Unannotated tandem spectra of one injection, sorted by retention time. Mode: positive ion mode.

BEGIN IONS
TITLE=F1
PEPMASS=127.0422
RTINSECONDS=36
127.0439 999
84.9650 659
102.9731 248
98.9893 230
84.9431 59
104.9501 59
84.0468 56
109.0362 47
END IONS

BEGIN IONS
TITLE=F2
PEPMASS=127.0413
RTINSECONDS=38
127.0434 999
84.9657 678
102.9745 210
103.0017 91
103.0240 80
103.9623 77
82.0704 64
109.0703 64
116.9726 53
END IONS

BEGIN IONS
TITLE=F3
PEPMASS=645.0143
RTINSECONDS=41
645.0161 999
461.9244 446
452.6895 398
380.1667 330
628.6884 330
471.8745 310
304.9789 291
452.5114 272
485.3603 262
516.0288 262
253.9290 252
280.0335 233
295.8378 223
376.0740 223
477.4955 223
328.1373 213
408.8617 213
506.2688 213
END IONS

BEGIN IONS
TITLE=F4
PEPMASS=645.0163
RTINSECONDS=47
509.4360 999
443.0479 845
641.4847 794
433.0237 768
278.0835 743
363.9447 717
625.0358 717
643.3577 717
512.8649 692
337.2072 666
571.5225 640
312.9434 614
359.0633 614
563.0171 614
459.8396 589
542.3990 564
603.0293 564
615.0992 538
END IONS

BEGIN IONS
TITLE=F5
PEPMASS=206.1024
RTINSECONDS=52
188.0732 999
146.0635 678
144.0831 196
159.0878 107
132.0847 97
118.0690 70
189.0712 64
115.0595 49
147.0658 46
189.0934 42
143.0576 36
117.0622 35
145.0082 35
167.9753 32
143.0772 30
187.8922 30
184.9672 29
130.0724 28
END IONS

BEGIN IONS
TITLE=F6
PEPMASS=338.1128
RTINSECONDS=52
338.1104 999
238.0404 275
269.1211 228
156.0759 181
309.0615 181
228.9224 168
231.9559 168
163.0110 161
154.9467 148
232.9257 141
281.9764 141
260.8917 134
268.0707 134
239.1212 127
331.2105 127
217.0708 121
245.0315 121
314.8765 121
END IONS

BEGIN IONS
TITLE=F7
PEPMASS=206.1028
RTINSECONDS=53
188.0729 999
146.0629 435
189.0780 158
118.0692 138
144.0834 132
159.0920 74
170.0633 67
143.0754 50
132.0867 48
142.0699 37
117.0586 32
147.0680 32
115.0570 26
161.9742 18
190.0839 17
145.0871 16
181.9941 15
117.8620 14
END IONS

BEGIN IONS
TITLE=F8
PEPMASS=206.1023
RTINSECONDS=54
188.0732 999
146.0632 322
189.0766 138
118.0690 107
144.0829 90
159.0945 61
132.0834 52
143.0759 37
147.0661 34
170.0637 30
130.0719 24
142.0722 21
145.0863 19
206.1027 18
115.0574 13
160.0852 13
119.0741 12
117.0551 11
END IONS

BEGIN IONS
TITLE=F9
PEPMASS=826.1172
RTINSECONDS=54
622.0305 999
623.0297 420
188.0728 261
205.1013 239
203.0480 159
471.4697 143
189.0781 140
273.9215 111
452.0823 105
586.0237 102
739.7012 102
603.0251 99
170.0684 95
458.4718 95
298.9231 92
436.4576 92
674.4088 92
290.9135 89
END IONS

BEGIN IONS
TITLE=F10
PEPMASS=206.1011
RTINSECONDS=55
188.0731 999
146.0633 230
144.0842 131
189.0773 130
118.0689 66
159.0940 63
132.0830 50
143.0781 47
142.0661 30
147.0675 24
170.0635 21
130.0699 19
117.0598 13
115.0568 12
160.1015 11
END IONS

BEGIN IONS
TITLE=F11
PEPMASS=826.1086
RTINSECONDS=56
622.0262 999
188.0740 445
623.0255 273
205.0965 256
540.0016 102
525.9199 94
357.0147 80
610.3619 80
160.0791 77
340.1752 75
558.0204 75
696.8103 75
159.0961 70
182.9975 68
456.7899 68
643.5482 68
206.0991 63
269.9323 63
END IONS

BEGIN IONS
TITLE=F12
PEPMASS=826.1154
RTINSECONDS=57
622.0243 999
205.1002 590
188.0736 247
623.0252 170
659.4776 106
203.0562 101
540.0042 96
393.9670 88
600.9974 88
619.2966 82
558.9696 80
663.0723 80
507.0089 77
260.1210 74
638.2083 74
553.5303 72
606.0231 72
306.0316 69
END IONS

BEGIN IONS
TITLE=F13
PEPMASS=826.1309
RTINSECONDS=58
622.0281 999
623.0250 238
188.0724 218
205.0999 209
144.0833 200
624.0353 149
644.0212 132
636.5378 117
289.9409 115
329.9559 106
621.9318 106
630.2757 94
594.8002 92
622.9828 89
785.3542 86
130.0649 80
146.0659 80
731.6479 80
END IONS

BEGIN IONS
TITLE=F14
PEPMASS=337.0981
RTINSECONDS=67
331.2249 999
313.1995 793
319.9809 635
269.9312 539
292.9364 476
242.9346 428
313.1411 428
334.8311 428
335.2373 428
321.1715 412
318.9055 381
267.0133 349
183.0015 333
250.8698 333
323.0126 333
125.0998 317
225.0720 317
255.0295 317
END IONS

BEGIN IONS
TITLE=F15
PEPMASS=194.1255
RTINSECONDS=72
135.0472 999
175.0625 714
183.0405 595
175.0140 476
98.9887 452
128.9885 428
176.9789 428
190.9622 428
END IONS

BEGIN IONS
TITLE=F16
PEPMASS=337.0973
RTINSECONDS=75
313.2025 999
250.9321 948
331.2180 794
182.0383 743
321.9826 692
79.0589 666
117.1045 666
172.9943 666
310.0138 640
229.9335 564
302.9564 538
229.1117 512
320.0656 461
130.0685 435
207.0185 435
221.0469 435
238.1027 435
309.0050 435
END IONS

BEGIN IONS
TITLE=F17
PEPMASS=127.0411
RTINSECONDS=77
127.0419 999
84.9641 735
100.0366 107
109.0134 85
110.0612 63
102.9704 57
80.0546 53
END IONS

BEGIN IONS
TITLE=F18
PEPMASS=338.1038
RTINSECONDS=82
265.8025 999
246.0674 815
331.2102 815
300.9006 710
228.9163 683
206.1183 657
313.2151 657
217.9874 631
309.1896 631
156.0221 578
203.8999 578
215.0959 552
158.0164 526
270.8727 526
232.9058 473
233.0378 447
272.9696 447
236.9525 421
END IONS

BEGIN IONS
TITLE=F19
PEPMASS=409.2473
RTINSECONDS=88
409.2432 999
195.1187 537
312.1919 296
215.1443 285
95.0917 184
339.2177 129
260.1839 126
98.0660 105
169.1393 105
79.8688 102
355.4017 102
374.9416 102
238.0413 95
161.1040 92
349.9040 92
144.0019 85
357.9547 85
282.0189 82
END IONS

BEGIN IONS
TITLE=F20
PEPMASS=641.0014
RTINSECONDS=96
641.0003 999
602.0254 783
555.8905 666
569.6203 568
570.4568 568
495.1659 548
532.2291 529
565.0571 470
388.8664 450
536.1210 450
549.8912 431
266.8901 411
426.4296 411
459.2247 411
222.0066 392
381.0366 392
414.9098 392
447.4999 392
END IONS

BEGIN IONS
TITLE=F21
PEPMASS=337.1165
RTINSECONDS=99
307.0711 999
130.0668 979
173.0899 553
217.9075 553
231.9525 553
81.0394 532
330.9155 510
158.9320 468
286.8148 468
154.0627 447
250.9453 447
217.0941 425
307.1147 425
137.9615 404
238.9129 404
242.9322 404
335.1668 404
END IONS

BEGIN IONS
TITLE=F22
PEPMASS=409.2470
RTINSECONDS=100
409.2447 999
312.1928 429
215.1435 225
126.0587 129
98.0653 121
313.1952 65
167.1213 52
195.1171 40
216.1450 38
213.1240 31
261.1699 31
263.0932 28
348.9505 28
127.0532 27
339.2126 27
393.9469 27
397.0677 26
359.2003 25
END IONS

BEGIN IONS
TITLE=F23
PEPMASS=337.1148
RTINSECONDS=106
331.2244 999
89.0648 424
247.9020 409
180.1367 394
313.2044 394
84.0469 378
195.0974 378
294.9092 363
309.9677 363
280.9839 333
335.1767 273
206.0439 257
333.4064 257
174.0559 242
END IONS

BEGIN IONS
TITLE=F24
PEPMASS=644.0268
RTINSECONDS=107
641.0086 999
571.7800 311
526.8282 296
558.8239 289
457.3626 281
560.0801 244
402.3692 237
561.9801 237
340.2316 222
499.0080 222
212.0193 207
444.9662 207
570.9107 207
567.0444 200
539.1219 192
539.9287 192
582.1614 192
640.3450 192
END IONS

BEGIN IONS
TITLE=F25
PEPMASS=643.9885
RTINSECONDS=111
524.5224 999
640.9944 999
602.0128 949
311.2500 924
138.0658 824
267.0029 824
166.0686 799
481.5088 749
479.9948 699
481.4727 699
504.9917 674
201.0069 649
213.1248 649
601.9402 649
321.0540 624
345.4135 624
464.7876 624
513.6926 624
END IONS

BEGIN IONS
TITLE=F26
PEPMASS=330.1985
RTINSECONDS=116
86.1020 999
211.1489 593
183.1503 578
274.1572 525
330.2002 525
156.0793 484
312.1908 333
98.0639 317
177.1098 219
149.0611 193
253.1023 187
294.1821 177
110.0764 166
145.0693 166
128.0787 161
212.1541 146
257.9712 146
146.0419 140
END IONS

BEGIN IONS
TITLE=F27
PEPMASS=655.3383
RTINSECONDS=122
655.3320 999
364.0271 133
478.5653 130
126.0594 126
198.1679 123
286.9641 120
464.2523 120
337.2197 98
511.2301 98
525.3192 98
183.9901 89
220.1358 89
310.7615 89
374.9555 89
560.9032 89
632.5495 89
204.0886 85
238.0938 85
END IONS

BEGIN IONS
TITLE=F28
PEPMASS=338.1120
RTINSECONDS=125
338.1123 999
313.2108 520
324.9854 405
262.0226 281
249.9841 248
103.0467 206
275.8977 206
112.9953 198
183.0792 198
247.9411 198
314.2139 190
332.2224 190
131.0008 182
266.9128 182
280.1015 182
296.1561 182
209.0058 173
214.9959 173
END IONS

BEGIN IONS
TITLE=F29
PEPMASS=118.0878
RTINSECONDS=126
118.0906 999
115.5071 122
108.0361 40
END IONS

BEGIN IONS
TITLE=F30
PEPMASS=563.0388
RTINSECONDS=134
293.0146 999
294.0320 133
271.0303 102
295.0107 97
311.0278 83
512.0188 63
528.9075 51
290.0145 48
191.0882 47
296.0148 47
336.0419 47
539.5114 46
214.9217 44
461.9995 43
312.0218 40
326.9907 40
470.0093 40
440.9576 39
END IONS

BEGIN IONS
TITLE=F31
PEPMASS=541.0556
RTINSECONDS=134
271.0324 999
156.0138 454
272.0370 284
273.0374 158
498.5000 109
271.0023 87
108.0507 83
441.0862 81
157.0297 73
468.5595 69
344.9899 63
490.7119 57
230.9991 53
518.0941 53
531.4820 53
339.2291 51
182.0760 49
197.0794 49
END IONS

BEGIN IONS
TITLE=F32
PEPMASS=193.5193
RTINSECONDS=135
135.0458 999
170.9692 551
189.9993 539
170.0445 390
127.0405 368
168.9777 356
155.0873 344
177.0159 299
164.0101 287
150.9705 276
171.9855 276
156.0161 264
182.0113 241
153.9738 195
END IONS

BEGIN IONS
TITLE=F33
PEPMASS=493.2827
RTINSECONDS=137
493.2822 999
147.0455 222
375.2355 142
129.1422 140
265.0856 111
229.2091 90
155.1227 84
376.0031 78
437.4936 78
377.9667 76
150.0607 72
416.1660 68
178.0525 66
204.1072 66
160.9313 64
409.9931 64
420.0873 64
435.9538 64
END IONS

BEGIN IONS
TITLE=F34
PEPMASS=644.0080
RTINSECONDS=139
644.0126 999
641.0049 202
164.9558 73
425.8721 73
200.0995 63
201.0063 61
593.4610 61
265.9548 60
163.0535 58
471.9931 58
602.0209 56
465.5182 52
204.0941 46
436.8981 46
561.7468 46
580.5467 46
642.3259 46
246.9863 44
END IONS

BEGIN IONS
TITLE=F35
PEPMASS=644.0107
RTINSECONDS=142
644.0172 999
431.1860 130
641.0161 121
363.1487 102
215.1374 99
439.0984 93
416.8355 90
622.0262 87
551.9967 85
485.0107 82
472.5157 79
499.2993 79
568.8280 79
237.0171 73
483.1953 73
241.0818 71
265.9446 71
477.5672 71
END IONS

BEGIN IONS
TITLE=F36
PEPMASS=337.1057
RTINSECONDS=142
337.1082 999
313.2081 131
263.1160 102
135.0017 90
129.0744 68
133.0208 68
272.9888 66
173.0156 61
230.8484 58
289.8448 58
241.1044 56
256.0518 56
332.9086 56
232.0538 53
274.0966 53
111.0737 51
162.0398 51
278.9540 49
END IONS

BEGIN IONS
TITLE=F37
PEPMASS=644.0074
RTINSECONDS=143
644.0099 999
602.0175 161
640.9988 133
641.0473 107
640.9019 101
316.9613 88
313.0419 86
503.2209 86
361.4108 78
465.0962 75
322.0553 73
348.8258 73
504.8613 70
213.1296 68
229.0815 68
495.1225 68
501.4373 68
322.1305 65
END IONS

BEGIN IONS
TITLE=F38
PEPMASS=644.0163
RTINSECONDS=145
644.0086 999
322.1063 130
540.0654 113
375.6804 97
641.0190 92
488.1368 89
532.2743 89
414.9433 86
201.9854 81
345.0851 81
412.8563 81
419.0301 81
641.4883 81
225.1453 78
588.0105 78
553.8208 76
518.3303 73
319.1938 70
END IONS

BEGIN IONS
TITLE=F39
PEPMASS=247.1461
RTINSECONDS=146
247.1467 999
155.1206 723
229.2022 649
146.0403 380
237.0906 305
210.1056 261
129.1420 237
112.1152 213
119.0560 175
108.0581 160
238.0942 151
203.0990 148
239.1090 142
113.0777 139
107.0526 125
208.0917 125
239.1311 125
84.0881 119
END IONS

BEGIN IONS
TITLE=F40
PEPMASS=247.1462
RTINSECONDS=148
247.1474 999
229.2039 482
155.1202 433
129.1417 338
210.1059 334
239.1346 164
112.1174 140
120.0593 118
84.0868 111
146.0394 110
119.0508 86
118.0455 80
212.1783 72
209.0945 71
203.0996 69
175.0703 62
238.0959 62
237.0896 61
END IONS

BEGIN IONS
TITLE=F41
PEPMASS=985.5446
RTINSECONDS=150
493.2831 999
494.2874 401
251.0729 140
493.2341 102
265.0924 94
274.0698 92
490.5145 77
549.9996 77
465.4754 73
537.6126 73
675.9400 73
323.1693 70
772.9592 70
520.8241 68
781.3017 68
559.5461 65
621.9709 63
756.4721 63
END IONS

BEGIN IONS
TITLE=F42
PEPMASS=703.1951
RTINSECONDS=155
644.0114 999
703.1993 521
190.0508 370
162.0568 342
645.0153 305
668.1843 154
574.7025 130
352.1033 123
366.1366 99
622.0295 99
686.1673 97
347.9155 94
334.0931 91
603.1913 89
146.0627 86
691.2130 86
502.0742 83
337.2079 81
END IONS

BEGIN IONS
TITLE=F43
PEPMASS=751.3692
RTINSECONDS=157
366.1395 999
204.0910 419
138.0582 417
168.0672 399
545.2932 328
126.0573 196
186.0789 167
546.3038 145
205.0940 118
367.1410 112
144.0700 109
199.1100 90
181.1001 88
751.3742 86
139.0616 81
98.0646 72
366.0966 61
426.2428 57
END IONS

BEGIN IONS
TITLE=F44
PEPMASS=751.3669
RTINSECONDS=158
366.1389 999
138.0589 656
204.0891 475
168.0673 474
545.2927 258
367.1350 152
186.0792 152
670.8475 140
205.0945 130
126.0583 127
368.1467 117
546.2997 117
199.1821 112
199.1129 98
144.0699 96
670.3383 94
169.0698 74
589.8098 74
END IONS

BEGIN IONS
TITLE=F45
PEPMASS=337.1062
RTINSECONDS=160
337.1093 999
205.0001 125
84.9637 102
302.8911 97
257.0086 91
327.8858 91
111.0486 85
201.1002 85
209.0495 85
318.9081 82
249.1140 79
261.0312 79
219.1341 74
219.0208 71
313.2063 71
88.0791 65
182.0846 62
204.8915 62
END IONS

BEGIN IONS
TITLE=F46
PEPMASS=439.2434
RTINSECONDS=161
147.0473 999
292.2047 908
204.1046 596
439.2480 216
205.1076 182
275.1761 180
293.2110 161
148.0570 116
119.0529 98
218.1213 87
129.1463 78
421.2143 73
147.0147 59
381.0098 59
172.1446 57
221.1362 55
408.1552 50
176.1162 48
END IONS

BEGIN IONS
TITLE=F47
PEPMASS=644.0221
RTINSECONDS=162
162.0586 999
107.0528 847
602.0166 782
220.9228 738
512.8914 738
641.0449 717
353.1225 695
387.9391 608
438.2526 608
550.2542 587
580.1092 587
284.3183 565
506.6852 565
582.0257 565
603.3842 565
614.4171 565
253.1301 543
378.9688 543
END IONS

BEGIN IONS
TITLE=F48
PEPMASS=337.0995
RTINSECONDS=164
331.2289 999
177.0593 953
284.0731 906
335.1688 883
86.0997 813
192.0656 767
166.0916 697
308.8930 697
219.9828 674
230.9383 650
163.1164 628
174.9540 628
271.9612 628
330.0439 604
325.9914 534
278.9854 511
209.0956 488
224.9471 465
END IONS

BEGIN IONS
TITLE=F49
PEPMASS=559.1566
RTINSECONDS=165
162.0578 999
208.0643 437
190.0550 292
334.0880 249
559.1570 175
352.0940 148
135.0769 132
556.1236 132
280.0158 117
343.9258 114
190.0118 111
163.0577 101
214.8117 101
245.1414 98
250.0730 98
482.9312 92
384.9695 83
187.1091 80
END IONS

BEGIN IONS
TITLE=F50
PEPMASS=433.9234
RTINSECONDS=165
147.0481 999
292.2071 519
204.0997 365
211.1477 298
183.1519 218
275.1765 210
203.1236 172
119.0520 97
243.1711 97
321.6965 97
99.9878 94
432.2703 94
195.1271 91
350.9509 91
278.9673 81
425.6872 81
175.0396 78
185.0292 78
END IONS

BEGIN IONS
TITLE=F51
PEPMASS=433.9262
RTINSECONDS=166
147.0478 999
204.1040 737
292.2019 479
275.1762 233
221.1336 122
203.1213 96
119.0542 96
396.2303 73
156.0813 56
397.2334 45
274.1957 43
195.1154 37
228.8997 35
146.1711 33
225.9413 30
321.1956 29
352.0430 29
279.1498 27
END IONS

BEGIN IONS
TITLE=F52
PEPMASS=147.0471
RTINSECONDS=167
147.0460 999
119.0530 585
91.0597 336
120.0576 139
104.0480 125
114.0429 80
130.0819 71
92.0585 59
END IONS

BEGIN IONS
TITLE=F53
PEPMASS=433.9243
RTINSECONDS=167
147.0471 999
204.1034 793
292.2032 535
275.1772 193
119.0543 180
221.1315 77
421.2182 36
274.1874 36
203.1160 35
155.1228 29
218.1219 25
318.1058 24
211.1442 23
363.2376 22
129.1379 21
156.0802 21
195.1155 19
146.1735 18
END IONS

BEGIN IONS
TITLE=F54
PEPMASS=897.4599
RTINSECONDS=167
460.2228 999
461.2229 420
462.2223 125
578.0353 90
460.1716 74
689.5787 70
455.4714 66
622.0210 64
484.8972 62
460.3238 59
191.0572 57
404.9889 57
695.7679 57
541.5998 55
768.7958 55
319.1380 53
438.2460 53
535.9959 53
END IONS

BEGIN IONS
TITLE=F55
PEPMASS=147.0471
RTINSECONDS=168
147.0472 999
119.0535 251
124.0258 74
120.0275 51
142.0258 51
133.0377 49
92.0585 47
106.0107 42
122.0221 42
88.0797 38
130.0096 38
120.0556 34
END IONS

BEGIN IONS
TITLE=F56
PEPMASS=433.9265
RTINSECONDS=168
147.0473 999
204.1030 699
292.2032 424
119.0532 132
275.1783 104
274.1889 104
221.1336 90
156.0817 72
396.2337 34
203.1246 34
321.2019 28
431.2224 26
380.0327 26
211.1551 25
263.0671 25
421.2161 25
204.0032 22
183.1468 22
END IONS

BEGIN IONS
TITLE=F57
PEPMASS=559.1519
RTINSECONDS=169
162.0578 999
208.0631 293
352.1035 258
190.0508 232
334.0908 149
476.1905 106
341.2477 103
559.1503 93
444.0152 85
207.0308 82
291.0704 82
453.9919 82
186.0578 80
119.0939 77
556.1620 77
322.1946 72
330.1253 72
268.0177 70
END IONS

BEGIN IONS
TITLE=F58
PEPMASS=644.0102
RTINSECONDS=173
644.0084 999
528.2969 142
337.2216 118
474.0872 118
147.0453 111
274.9409 108
345.0406 104
369.0039 104
190.1155 101
287.9021 97
345.7824 97
420.4492 97
482.9163 97
550.6885 97
641.1826 97
595.8258 94
190.9847 90
540.0152 90
END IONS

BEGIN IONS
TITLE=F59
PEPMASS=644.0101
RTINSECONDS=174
644.0112 999
602.0135 103
582.0159 100
641.4899 97
303.1629 94
607.4530 94
85.9164 91
242.0498 91
486.0169 91
538.0036 91
146.0353 87
292.9240 87
455.0317 87
318.8824 85
334.2258 85
336.0930 85
546.6132 85
364.0643 81
END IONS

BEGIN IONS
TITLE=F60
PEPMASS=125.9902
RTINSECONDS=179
84.9653 999
102.9747 331
120.9829 70
END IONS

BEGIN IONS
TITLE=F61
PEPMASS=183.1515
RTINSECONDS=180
156.1429 999
183.1519 355
141.9632 160
157.1422 160
159.9757 130
177.9810 106
97.9714 103
117.9832 92
165.0139 87
143.9930 81
166.0921 79
161.0489 73
158.9837 65
107.0892 62
127.0038 60
162.0084 60
124.0527 54
125.9660 54
END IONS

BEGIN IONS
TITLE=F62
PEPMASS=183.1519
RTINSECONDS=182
156.1407 999
183.1512 346
161.1035 104
159.9712 83
115.9830 78
131.9783 72
117.9665 68
81.0717 64
132.0450 62
165.9881 61
136.9566 57
113.9751 55
97.9745 45
100.9388 44
97.9937 40
143.0343 40
141.9262 38
151.1505 34
END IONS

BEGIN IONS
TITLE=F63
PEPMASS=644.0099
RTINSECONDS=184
644.0115 999
558.0095 84
560.4507 84
177.0632 80
464.1632 73
622.0225 73
413.4531 71
516.5309 69
432.0051 67
472.9954 67
176.9813 65
459.0881 63
483.4995 63
453.7001 61
613.6458 61
633.9247 61
207.0610 59
370.2913 59
END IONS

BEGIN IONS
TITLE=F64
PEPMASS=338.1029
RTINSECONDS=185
338.1024 999
319.1901 410
313.2041 385
324.9424 303
182.0942 246
314.8583 238
228.0878 229
229.1238 229
320.8916 229
313.9751 221
270.0623 205
302.1272 197
197.1111 188
211.0157 188
261.9316 188
308.9366 180
143.1194 172
330.8038 172
END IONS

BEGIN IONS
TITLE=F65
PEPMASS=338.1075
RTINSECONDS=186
338.1070 999
227.0604 228
127.1172 214
325.1024 214
165.0706 185
331.2238 185
235.8972 178
276.9303 178
303.1862 178
242.1530 171
263.9464 171
331.1962 164
130.0249 157
228.1756 157
127.0475 150
152.9767 150
227.9474 150
205.0861 143
END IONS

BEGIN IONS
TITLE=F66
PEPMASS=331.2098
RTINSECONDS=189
331.2105 999
329.1951 140
273.0479 113
313.2061 110
177.9903 91
177.1661 86
181.0229 83
149.0172 72
204.9592 72
237.0286 72
146.0914 67
157.0818 67
265.9048 64
263.1275 59
93.0768 56
154.0749 56
243.1247 56
295.9374 56
END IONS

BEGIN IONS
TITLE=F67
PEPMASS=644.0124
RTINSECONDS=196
644.0072 999
410.9929 138
641.3423 138
602.0245 134
641.0067 121
323.9358 115
549.6607 115
469.8958 111
222.1252 108
486.0367 108
567.4022 108
426.1844 105
306.1800 102
642.1552 102
182.9553 98
422.8465 98
249.9231 95
408.0758 95
END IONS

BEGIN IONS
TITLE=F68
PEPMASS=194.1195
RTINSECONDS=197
194.1203 999
135.0465 362
140.9601 91
158.0032 85
165.0058 71
170.9700 71
END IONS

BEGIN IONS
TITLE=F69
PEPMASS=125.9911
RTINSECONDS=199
84.9653 999
102.9745 185
85.9724 105
END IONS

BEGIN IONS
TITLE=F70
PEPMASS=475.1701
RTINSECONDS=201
299.1393 999
475.1733 205
300.1446 173
301.1497 136
399.9387 59
395.0095 56
182.0554 54
207.0800 54
211.0934 54
284.1134 54
84.0859 53
239.1150 53
225.0980 51
299.0979 50
422.9869 50
473.2219 48
118.0009 46
136.0051 45
END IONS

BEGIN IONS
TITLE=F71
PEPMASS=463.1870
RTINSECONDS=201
463.1853 999
140.0715 100
426.1594 85
152.9986 82
388.2282 82
461.2614 82
203.1100 77
439.0610 77
160.0984 75
300.1380 75
339.0912 75
398.9425 72
215.0597 70
415.4300 70
181.0556 65
183.0222 65
220.1780 65
241.9537 65
END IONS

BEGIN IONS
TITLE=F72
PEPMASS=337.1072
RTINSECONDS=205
337.1089 999
270.0962 101
185.1021 81
201.0929 81
315.0688 77
275.7209 74
177.0547 72
310.9691 72
318.1189 72
268.0126 69
293.1238 67
298.0757 67
83.0294 60
200.1223 60
330.3878 60
237.9948 55
136.0092 53
300.0414 53
END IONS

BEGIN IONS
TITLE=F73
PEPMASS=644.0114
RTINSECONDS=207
644.0084 999
558.4841 122
268.1243 116
556.5972 116
591.6876 106
110.0737 103
258.1023 103
575.9990 103
638.6207 103
635.7031 100
402.1378 97
552.4803 97
241.0151 91
228.9502 85
432.0117 85
585.7682 85
453.1441 81
467.9574 81
END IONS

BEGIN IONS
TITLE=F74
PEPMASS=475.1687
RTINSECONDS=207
299.1408 999
300.1393 232
475.1680 184
284.1154 113
146.0725 101
242.1416 92
377.0920 92
440.2286 89
364.0879 83
177.0454 80
163.0075 77
297.1214 77
351.0065 77
225.1051 71
314.2171 71
128.0662 68
221.1070 68
410.0965 68
END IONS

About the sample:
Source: Homo sapiens
MS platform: impact
Study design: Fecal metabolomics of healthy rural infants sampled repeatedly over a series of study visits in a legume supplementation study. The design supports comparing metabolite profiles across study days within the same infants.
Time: day 0
Clinical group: healthy
Method: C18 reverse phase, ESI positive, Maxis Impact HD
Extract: ethanol-water (9:1)
Material: feces
Title: Malawi Legume Study
